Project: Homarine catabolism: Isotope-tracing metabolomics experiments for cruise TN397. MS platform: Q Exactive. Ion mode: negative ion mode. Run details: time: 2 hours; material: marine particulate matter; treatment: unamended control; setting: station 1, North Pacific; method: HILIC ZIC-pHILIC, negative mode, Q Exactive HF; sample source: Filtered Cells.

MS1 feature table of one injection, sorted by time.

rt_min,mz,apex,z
7.59,256.086,5.4e4,-
7.59,119.035,5.0e4,-
7.59,115.050,4.3e4,-
7.61,124.051,2.0e5,-
7.61,159.029,1.7e5,-
7.64,162.041,2.4e5,-
7.64,114.935,6.6e4,-
7.64,117.928,5.0e4,-
7.65,235.954,9.6e4,-
7.65,194.906,7.5e4,-
7.65,214.080,7.1e4,-
7.65,80.011,5.4e4,-
7.65,126.986,4.2e4,-
7.67,79.956,4.6e4,-
7.68,191.057,4.3e4,-
7.68,204.089,4.0e4,-
7.70,164.035,4.4e4,-
7.70,93.000,4.2e4,-
7.73,124.051,2.4e5,-
7.73,149.046,1.4e5,-
7.73,116.024,1.2e5,-
7.73,187.062,1.1e5,-
7.73,110.024,6.6e4,-
7.73,84.044,5.8e4,-
7.73,148.062,5.8e4,-
7.73,116.034,5.0e4,-
7.73,200.057,4.5e4,-
7.73,117.045,4.4e4,-
7.74,214.081,8.8e4,-
7.74,174.067,6.3e4,-
7.74,146.045,5.0e4,-
7.74,208.934,4.0e4,-
7.76,170.996,1.2e5,-
7.76,173.957,7.5e4,-
7.76,108.039,6.0e4,-
7.76,210.078,5.8e4,-
7.76,337.907,4.6e4,-
7.76,122.071,4.6e4,-
7.76,417.229,4.6e4,-
7.77,147.067,2.1e5,-
7.77,154.947,1.6e5,-
7.77,208.110,1.3e5,-
7.77,257.939,7.8e4,-
7.77,183.067,6.4e4,-
7.77,213.088,4.2e4,-
7.79,76.987,2.8e5,-
7.79,155.001,5.8e4,-
7.79,302.001,5.5e4,-
7.79,180.052,4.7e4,-
7.79,178.062,3.8e4,-
7.81,134.071,1.2e5,-
7.81,96.044,4.2e4,-
7.85,124.051,2.1e5,-
7.85,179.057,5.9e4,-
7.87,61.017,4.3e5,-
7.87,76.003,1.1e5,-
7.87,201.078,6.5e4,-
7.87,95.060,5.6e4,-
7.87,191.093,5.1e4,-
7.87,242.104,4.4e4,-
7.87,126.030,3.8e4,-
7.88,164.082,5.2e4,-
7.88,112.039,4.9e4,-
7.88,112.051,4.9e4,-
7.88,99.055,4.3e4,-
7.88,176.082,4.3e4,-
7.90,95.975,8.4e4,-
7.90,214.081,8.1e4,-
7.90,225.089,5.8e4,-
7.90,137.046,5.6e4,-
7.90,151.051,4.6e4,-
7.90,228.089,4.0e4,-
7.91,93.000,4.1e4,-
7.93,157.011,4.6e4,-
7.93,174.954,4.0e4,-
7.94,203.094,4.5e4,-
7.94,151.062,4.3e4,-
7.96,188.057,3.9e4,-
7.99,178.072,1.9e5,-
7.99,100.985,1.3e5,-
7.99,215.100,8.6e4,-
8.00,116.071,1.5e5,-
8.00,112.039,4.6e4,-
8.02,94.931,4.8e4,-
8.02,151.039,3.9e4,-
8.03,248.767,5.1e4,-
8.05,226.941,3.8e4,-
8.06,61.998,1.1e5,-
8.08,101.035,6.6e4,-
8.09,129.030,4.6e4,-
8.11,66.009,2.9e5,-
8.11,124.051,2.2e5,-
8.12,142.040,4.5e4,-
8.14,214.079,9.1e4,-
8.14,61.027,8.8e4,-
8.17,76.003,1.2e5,-
8.18,61.027,1.4e5,-
8.18,87.019,7.7e4,-
8.18,255.882,7.5e4,-
8.18,77.968,5.5e4,-
8.18,171.138,5.1e4,-
8.18,256.879,4.5e4,-
8.20,61.115,3.0e5,-
8.20,100.003,5.1e4,-
8.21,182.824,3.0e5,-
8.21,160.842,1.8e5,-
8.24,303.887,2.2e5,-
8.24,253.884,8.5e4,-
8.26,96.984,1.4e5,-
8.26,133.040,8.5e4,-
8.27,180.842,4.1e5,-
8.27,91.039,1.0e5,-
8.27,305.680,6.0e4,-
8.29,115.075,3.2e5,-
8.29,301.889,2.1e5,-
8.29,80.902,1.4e5,-
8.29,101.023,1.2e5,-
8.29,290.007,1.1e5,-
8.31,61.002,2.4e5,-
8.31,174.906,1.3e5,-
8.31,158.844,1.2e5,-
8.31,115.039,1.0e5,-
8.31,330.862,9.0e4,-
8.31,129.055,5.2e4,-
8.32,61.027,1.4e5,-
8.32,332.860,1.0e5,-
8.32,82.960,5.2e4,-
8.34,78.881,1.4e5,-
8.34,176.904,1.3e5,-
8.34,303.682,1.2e5,-
8.34,78.954,9.9e4,-
8.34,179.844,7.2e4,-
8.35,112.998,1.2e5,-
8.35,292.005,8.8e4,-
8.37,214.081,1.5e5,-
8.37,141.001,1.1e5,-
8.37,256.236,7.5e4,-
8.37,175.871,7.1e4,-
8.38,96.976,4.0e5,-
8.38,151.039,7.9e4,-
8.40,264.737,3.7e5,-
8.40,262.739,3.0e5,-
8.40,162.840,1.3e5,-
8.40,177.869,1.0e5,-
8.43,66.009,4.2e5,-
8.43,124.051,3.8e5,-
8.43,111.055,3.5e5,-
8.43,147.067,3.0e5,-
8.43,159.067,3.0e5,-
8.43,175.062,2.9e5,-
8.43,108.019,2.4e5,-
8.43,104.024,1.6e5,-
8.43,121.040,1.6e5,-
8.43,202.073,1.6e5,-
8.43,168.050,1.5e5,-
8.43,84.019,1.4e5,-
8.43,160.051,1.3e5,-
8.43,138.030,8.7e4,-
8.43,152.046,6.6e4,-
8.44,218.896,1.0e5,-
8.46,82.029,3.7e5,-
8.46,76.987,2.0e5,-
8.46,96.911,2.0e5,-
8.46,94.913,1.7e5,-
8.46,184.822,1.7e5,-
8.46,61.027,1.6e5,-
8.46,125.035,1.3e5,-
8.46,61.036,1.2e5,-
8.46,61.037,9.1e4,-
8.46,87.019,7.9e4,-
8.46,301.684,7.4e4,-
8.48,96.008,8.1e4,-
8.49,303.887,1.9e5,-
8.49,80.877,1.5e5,-
8.49,141.922,6.6e4,-
8.51,155.001,1.3e5,-
8.51,266.735,1.2e5,-
8.51,260.741,1.0e5,-
8.51,71.013,8.2e4,-
8.51,117.091,6.0e4,-
8.52,95.975,8.6e4,-
8.56,255.882,9.5e4,-
8.56,256.879,6.9e4,-
8.57,180.826,1.8e5,-
8.57,228.070,4.7e4,-
8.60,253.884,8.8e4,-
8.60,171.138,5.7e4,-
8.60,305.680,5.3e4,-
8.62,183.067,6.1e4,-
8.62,203.094,5.2e4,-
8.63,155.001,6.5e4,-
8.65,76.987,1.7e5,-
8.65,98.035,7.2e4,-
8.65,358.874,7.0e4,-
8.65,123.019,6.0e4,-
8.65,80.011,5.1e4,-
8.66,126.030,3.8e4,-
8.68,118.040,2.9e5,-
8.68,66.009,2.3e5,-
8.68,165.019,8.9e4,-
